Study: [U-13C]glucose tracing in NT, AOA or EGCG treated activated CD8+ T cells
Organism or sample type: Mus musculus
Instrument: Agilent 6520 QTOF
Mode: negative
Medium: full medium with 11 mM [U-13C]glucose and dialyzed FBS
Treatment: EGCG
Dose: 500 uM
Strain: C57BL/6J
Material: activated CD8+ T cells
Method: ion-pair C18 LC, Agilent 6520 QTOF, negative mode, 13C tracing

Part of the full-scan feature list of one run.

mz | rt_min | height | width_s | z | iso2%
191.019 | 6.55 | 6.9e3 | 6 | - | -
294.075 | 6.55 | 5.8e3 | 2 | - | -
195.032 | 6.55 | 5.2e3 | 3 | - | -
193.026 | 6.56 | 8.8e3 | 6 | - | -
385.963 | 6.56 | 7.7e3 | 3 | 1 | -
266.004 | 6.56 | 2.5e4 | 3 | 1 | -
1033.988 | 6.56 | 1.2e4 | 10 | 1 | 5
269.014 | 6.56 | 4.9e3 | 3 | - | -
245.026 | 6.56 | 4.9e3 | 3 | - | -
268.011 | 6.57 | 1.2e4 | 3 | - | -
287.986 | 6.57 | 5.8e3 | 2 | 1 | -
270.016 | 6.57 | 5.0e3 | 3 | - | -
315.081 | 6.57 | 1.8e4 | 2 | 1 | -
317.087 | 6.57 | 1.7e4 | 2 | - | -
246.029 | 6.57 | 1.6e4 | 3 | - | -
102.056 | 6.57 | 1.2e4 | 3 | - | -
318.090 | 6.57 | 9.5e3 | 2 | - | -
146.046 | 6.58 | 5.4e5 | 2 | 1 | -
148.053 | 6.58 | 2.4e5 | 2 | - | -
149.056 | 6.58 | 1.0e5 | 2 | - | -
150.059 | 6.58 | 1.0e5 | 2 | - | -
151.062 | 6.58 | 4.4e4 | 3 | 1 | -
244.023 | 6.58 | 3.2e4 | 3 | - | -
130.048 | 6.58 | 1.5e4 | 3 | - | -
319.094 | 6.58 | 1.2e4 | 2 | - | -
320.097 | 6.58 | 7.7e3 | 2 | - | -
247.032 | 6.58 | 6.9e3 | 3 | - | -
248.036 | 6.58 | 6.5e3 | 3 | - | -
103.059 | 6.58 | 5.6e3 | 3 | - | -
128.035 | 6.58 | 1.9e4 | 2 | 1 | -
330.064 | 6.59 | 7.1e3 | 3 | - | -
448.017 | 6.59 | 5.1e3 | 4 | 1 | -
328.058 | 6.59 | 1.1e4 | 3 | 1 | -
306.077 | 6.60 | 5.3e5 | 2 | 1 | -
308.084 | 6.60 | 3.6e5 | 2 | - | -
310.089 | 6.60 | 1.5e5 | 2 | - | -
309.086 | 6.60 | 1.3e5 | 2 | - | -
311.092 | 6.60 | 5.7e4 | 2 | - | -
312.095 | 6.60 | 2.5e4 | 2 | 1 | 5
635.141 | 6.60 | 1.3e4 | 2 | 1 | -
641.160 | 6.60 | 7.5e3 | 2 | 1 | 32
659.130 | 6.60 | 7.5e3 | 2 | 1 | 76
657.124 | 6.60 | 5.2e3 | 2 | 1 | -
637.148 | 6.60 | 1.7e4 | 2 | 1 | 85
430.047 | 6.61 | 5.4e3 | 3 | - | -
426.035 | 6.62 | 2.0e4 | 3 | 1 | -
428.041 | 6.62 | 1.4e4 | 3 | 1 | -
545.994 | 6.62 | 5.4e3 | 4 | 1 | -
118.051 | 6.64 | 1.7e4 | 2 | - | -
216.028 | 6.64 | 6.2e3 | 2 | - | -
238.010 | 6.64 | 6.5e3 | 3 | - | -
186.038 | 6.64 | 4.9e3 | 2 | - | -
248.965 | 6.66 | 5.4e3 | 1 | - | -
198.918 | 6.67 | 5.4e3 | 6 | - | -
164.956 | 6.67 | 1.4e4 | 5 | - | -
336.887 | 6.67 | 8.1e3 | 7 | - | -
216.928 | 6.68 | 1.5e4 | 6 | - | -
96.969 | 6.69 | 8.1e4 | 7 | - | -
78.959 | 6.70 | 1.5e4 | 8 | - | -
176.936 | 6.70 | 9.7e3 | 7 | - | -
194.946 | 6.70 | 1.9e4 | 7 | - | -
314.905 | 6.70 | 8.6e3 | 7 | - | -
434.863 | 6.70 | 4.7e3 | 7 | - | -
191.019 | 6.73 | 5.4e3 | 7 | - | -
193.026 | 6.73 | 7.5e3 | 6 | - | -
230.007 | 6.75 | 1.1e4 | 4 | 1 | -
253.995 | 6.75 | 7.5e3 | 5 | - | -
232.013 | 6.75 | 5.6e3 | 4 | - | -
289.056 | 6.75 | 2.2e4 | 3 | - | -
88.040 | 6.75 | 9.6e3 | 3 | - | -
292.066 | 6.75 | 9.6e3 | 4 | - | -
115.004 | 6.75 | 6.4e3 | 3 | - | -
132.030 | 6.75 | 4.9e5 | 3 | - | -
134.037 | 6.75 | 2.6e5 | 3 | - | -
135.040 | 6.75 | 1.7e5 | 3 | - | -
133.034 | 6.75 | 1.2e5 | 3 | - | -
287.049 | 6.75 | 2.1e4 | 3 | - | -
290.059 | 6.75 | 1.9e4 | 3 | - | -
288.052 | 6.75 | 1.0e4 | 3 | - | -
293.069 | 6.75 | 5.3e3 | 4 | - | -
90.047 | 6.75 | 5.0e3 | 3 | - | -
136.043 | 6.76 | 7.0e4 | 3 | 1 | -
291.063 | 6.76 | 1.5e4 | 3 | - | -
254.999 | 6.77 | 4.8e3 | 6 | - | -
172.000 | 6.77 | 4.5e3 | 6 | - | -
251.989 | 6.78 | 1.4e4 | 5 | - | -
78.959 | 6.81 | 1.1e4 | 5 | - | -
164.956 | 6.83 | 9.3e3 | 4 | - | -
96.969 | 6.83 | 5.4e4 | 8 | - | -
216.928 | 6.83 | 7.6e3 | 7 | - | -
955.972 | 6.83 | 7.0e3 | 6 | - | -
112.986 | 6.84 | 1.8e5 | 9 | 1 | -
68.996 | 6.84 | 4.1e4 | 9 | 1 | -
189.051 | 6.86 | 1.6e4 | 2 | 1 | -
308.082 | 6.86 | 1.5e4 | 2 | 1 | -
213.049 | 6.86 | 7.6e3 | 3 | 1 | -
191.056 | 6.86 | 7.1e3 | 2 | - | -
174.016 | 6.86 | 6.7e3 | 5 | - | -
310.088 | 6.86 | 6.1e3 | 2 | - | -
306.076 | 6.87 | 2.2e4 | 2 | 1 | -
203.020 | 6.87 | 6.0e3 | 3 | 1 | 32
1033.988 | 6.88 | 1.4e4 | 14 | 1 | 5
384.979 | 6.88 | 4.8e3 | 3 | - | -
433.070 | 6.88 | 9.1e3 | 2 | 1 | -
145.062 | 6.88 | 7.6e5 | 2 | 1 | 1
313.113 | 6.88 | 5.8e4 | 2 | 1 | 4
265.020 | 6.88 | 2.4e4 | 3 | 1 | 3
481.163 | 6.88 | 9.3e3 | 2 | 1 | 7
128.039 | 6.88 | 6.3e3 | 2 | - | -
243.039 | 6.89 | 6.4e4 | 3 | 1 | 14
127.051 | 6.89 | 2.6e4 | 2 | - | -
251.063 | 6.89 | 1.4e4 | 3 | - | -
357.049 | 6.90 | 1.2e4 | 1 | - | -
405.142 | 6.90 | 1.5e4 | 1 | 1 | -
237.092 | 6.93 | 8.6e5 | 7 | 1 | 5
104.035 | 6.93 | 8.8e3 | 2 | 1 | 8
1158.095 | 6.93 | 4.6e3 | 5 | - | -
475.191 | 6.93 | 4.0e5 | 5 | 1 | 12
335.068 | 6.97 | 1.0e5 | 8 | 1 | -
497.173 | 6.98 | 1.0e5 | 8 | 1 | 12
337.066 | 6.98 | 6.8e3 | 8 | - | -
305.078 | 6.99 | 7.7e3 | 5 | - | -
758.255 | 6.99 | 5.4e3 | 5 | 1 | -
757.252 | 7.00 | 1.7e4 | 5 | - | -
131.046 | 7.01 | 6.1e4 | 2 | - | -
391.127 | 7.01 | 9.4e3 | 2 | 1 | 8
229.024 | 7.01 | 5.2e3 | 2 | - | -
579.206 | 7.03 | 5.5e3 | 2 | 1 | 12
345.079 | 7.04 | 8.7e3 | 3 | - | -
388.148 | 7.04 | 4.6e3 | 3 | - | -
494.194 | 7.04 | 3.8e4 | 2 | 1 | 9
302.101 | 7.06 | 1.6e5 | 3 | 1 | 3
305.111 | 7.06 | 7.9e4 | 2 | 1 | 2
242.080 | 7.06 | 2.6e4 | 3 | 1 | 4
292.072 | 7.06 | 2.0e4 | 3 | 1 | 33
245.089 | 7.06 | 1.3e4 | 3 | 1 | -
370.088 | 7.06 | 1.0e4 | 3 | 1 | -
354.071 | 7.06 | 3.7e4 | 3 | 1 | 5
357.080 | 7.06 | 1.9e4 | 3 | - | -
295.081 | 7.06 | 1.1e4 | 2 | 1 | 31
373.095 | 7.06 | 4.8e3 | 3 | - | -
154.027 | 7.12 | 7.6e3 | 4 | - | -
164.956 | 7.12 | 6.4e3 | 7 | - | -
96.969 | 7.12 | 3.3e4 | 36 | - | -
248.966 | 7.15 | 4.5e3 | 10 | - | -
274.104 | 7.18 | 6.9e3 | 2 | 1 | 27
292.080 | 7.20 | 1.7e4 | 3 | - | -
282.036 | 7.20 | 4.7e3 | 3 | - | -
312.025 | 7.20 | 5.7e3 | 3 | - | -
214.048 | 7.21 | 1.0e5 | 3 | 1 | 4
217.058 | 7.21 | 4.4e4 | 3 | - | -
397.114 | 7.21 | 1.4e4 | 2 | 1 | 5
400.124 | 7.21 | 6.0e3 | 2 | - | -
594.195 | 7.22 | 7.3e3 | 3 | 1 | 5
228.064 | 7.22 | 1.9e5 | 5 | 1 | 1
168.043 | 7.23 | 6.8e4 | 5 | 1 | -
220.032 | 7.23 | 6.2e3 | 6 | - | -
646.167 | 7.23 | 4.6e3 | 4 | 1 | 10
280.035 | 7.23 | 2.8e4 | 7 | 1 | -
218.036 | 7.23 | 1.8e4 | 6 | - | -
955.972 | 7.25 | 1.0e4 | 17 | 1 | 35
164.956 | 7.31 | 5.7e3 | 7 | - | -
277.033 | 7.36 | 9.2e3 | 4 | 1 | 5
225.061 | 7.36 | 1.5e5 | 3 | 1 | 2
215.033 | 7.36 | 8.7e4 | 3 | 1 | 31
179.056 | 7.36 | 1.4e4 | 3 | 1 | -
320.074 | 7.37 | 1.3e4 | 2 | 1 | 6
323.077 | 7.37 | 6.2e3 | 5 | 1 | -
140.012 | 7.37 | 8.5e4 | 5 | 1 | 3
207.999 | 7.37 | 8.5e3 | 7 | 1 | -
281.030 | 7.38 | 1.7e4 | 4 | 1 | 6
237.988 | 7.38 | 1.3e4 | 5 | - | -
303.012 | 7.38 | 7.9e3 | 4 | - | -
78.959 | 7.38 | 1.1e4 | 8 | - | -
259.969 | 7.39 | 5.6e3 | 8 | - | -
389.125 | 7.52 | 8.9e3 | 8 | - | -
265.042 | 7.65 | 4.7e3 | 15 | - | -
966.000 | 7.77 | 8.6e3 | 26 | - | -
131.082 | 7.77 | 6.4e3 | 4 | 1 | -
557.303 | 7.77 | 4.9e3 | 3 | 1 | 34
173.104 | 7.78 | 1.2e5 | 4 | 1 | 1
369.198 | 7.78 | 1.8e4 | 3 | 1 | -
271.081 | 7.78 | 8.9e3 | 4 | 1 | -
383.192 | 7.78 | 7.8e3 | 3 | 1 | 38
209.080 | 7.78 | 7.6e3 | 4 | - | -
347.215 | 7.78 | 6.9e3 | 3 | 1 | -
293.062 | 7.78 | 6.1e3 | 5 | 1 | 7
241.091 | 7.78 | 1.4e4 | 5 | - | -
231.062 | 7.78 | 6.5e3 | 5 | 1 | 34
248.961 | 7.79 | 2.0e4 | 6 | 1 | -
154.062 | 7.85 | 3.7e4 | 3 | 1 | 1
265.045 | 7.87 | 4.8e3 | 4 | - | -
145.098 | 7.87 | 7.7e3 | 3 | 1 | -
336.069 | 8.06 | 1.3e4 | 3 | 1 | 3
333.059 | 8.06 | 6.2e3 | 2 | 1 | 9
635.133 | 8.09 | 1.2e4 | 4 | 1 | 80
611.145 | 8.09 | 7.7e4 | 3 | 1 | -
617.163 | 8.09 | 4.4e4 | 3 | 1 | 36
613.151 | 8.09 | 1.1e5 | 3 | 1 | 77
633.126 | 8.10 | 8.0e3 | 4 | 1 | -
639.145 | 8.11 | 4.9e3 | 4 | - | -
425.080 | 8.13 | 1.9e4 | 2 | 1 | -
427.085 | 8.13 | 1.4e4 | 2 | 1 | -
429.091 | 8.14 | 6.4e3 | 2 | 1 | 21
248.962 | 8.22 | 1.1e4 | 18 | - | -
450.070 | 8.27 | 8.5e3 | 5 | 1 | -
445.053 | 8.28 | 8.6e3 | 6 | 1 | -
550.087 | 8.41 | 1.5e4 | 8 | 1 | -
192.928 | 8.48 | 7.2e3 | 2 | - | -
340.857 | 8.48 | 4.6e3 | 2 | 1 | 70
102.939 | 8.49 | 4.5e3 | 3 | - | -
190.928 | 8.49 | 5.6e3 | 3 | - | -
304.909 | 8.51 | 6.5e3 | 4 | 1 | 102
272.959 | 8.53 | 3.3e4 | 7 | - | -
114.989 | 8.54 | 8.4e3 | 10 | - | -
340.946 | 8.54 | 4.8e3 | 7 | - | -
388.938 | 8.54 | 4.6e3 | 6 | 1 | -
273.960 | 8.54 | 1.1e4 | 7 | - | -
386.939 | 8.54 | 8.5e3 | 6 | - | -
274.957 | 8.55 | 1.1e4 | 7 | - | -
955.972 | 8.55 | 8.3e3 | 12 | 1 | 37
262.929 | 8.55 | 5.5e3 | 7 | - | -
158.978 | 8.55 | 5.0e4 | 10 | 1 | 15
226.966 | 8.57 | 5.1e3 | 12 | 1 | 22
162.838 | 8.63 | 7.8e3 | 13 | - | -
160.841 | 8.67 | 8.0e3 | 13 | - | -
190.928 | 8.74 | 8.3e3 | 16 | - | -
146.938 | 8.75 | 6.9e3 | 17 | - | -
434.871 | 8.92 | 4.6e3 | 6 | - | -
174.956 | 8.93 | 4.6e4 | 10 | 1 | 2
304.914 | 8.93 | 1.6e4 | 7 | 1 | 5
242.943 | 8.93 | 4.5e3 | 18 | - | -
248.960 | 9.09 | 1.2e4 | 124 | - | -
